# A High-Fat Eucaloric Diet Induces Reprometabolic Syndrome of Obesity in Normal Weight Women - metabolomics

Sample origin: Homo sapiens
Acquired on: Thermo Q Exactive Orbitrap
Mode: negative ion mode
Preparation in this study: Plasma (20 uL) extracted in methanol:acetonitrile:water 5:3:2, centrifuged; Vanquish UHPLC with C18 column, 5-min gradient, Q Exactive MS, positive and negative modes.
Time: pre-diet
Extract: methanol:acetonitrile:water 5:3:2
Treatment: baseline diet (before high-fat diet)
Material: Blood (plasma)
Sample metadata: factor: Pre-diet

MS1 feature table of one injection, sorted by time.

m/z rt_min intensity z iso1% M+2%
278.930 1.23 1.3e4 - - -
215.914 1.23 1.3e4 - - -
239.078 1.23 1.3e4 - - -
190.928 1.23 1.2e4 - - -
139.943 1.23 1.2e4 - - -
157.005 1.23 1.2e4 - - -
207.077 1.23 1.1e4 - - -
153.041 1.23 1.1e4 - - -
195.052 1.23 1.1e4 - - -
86.006 1.23 1.0e4 - - -
185.154 1.23 9.6e3 - - -
182.988 1.23 8.3e3 - - -
225.062 1.23 8.0e3 - - -
241.945 1.23 7.6e3 - - -
197.067 1.23 7.3e3 - - -
145.922 1.23 7.2e3 - - -
156.943 1.24 1.7e4 - - -
136.898 1.24 7.5e3 - - -
146.922 1.25 1.5e4 - - -
79.956 1.25 1.2e4 - - -
174.920 1.25 7.3e3 - - -
110.974 1.25 3.0e4 - - -
107.049 1.25 1.7e4 - - -
125.023 1.25 1.0e4 - - -
189.002 1.26 5.2e4 - - -
131.035 1.26 1.2e4 - - -
147.030 1.26 1.1e4 - - -
189.010 1.27 1.0e4 - - -
255.233 1.27 9.3e3 - - -
116.078 1.27 7.6e3 - - -
314.928 1.29 8.0e3 - - -
158.056 1.29 7.6e3 - - -
155.946 1.30 2.4e4 - - -
206.944 1.30 1.9e4 - - -
200.952 1.30 1.5e4 - - -
125.054 1.30 1.3e4 - - -
177.967 1.30 1.3e4 - - -
111.044 1.30 1.2e4 - - -
290.894 1.30 1.1e4 - - -
338.795 1.30 1.1e4 - - -
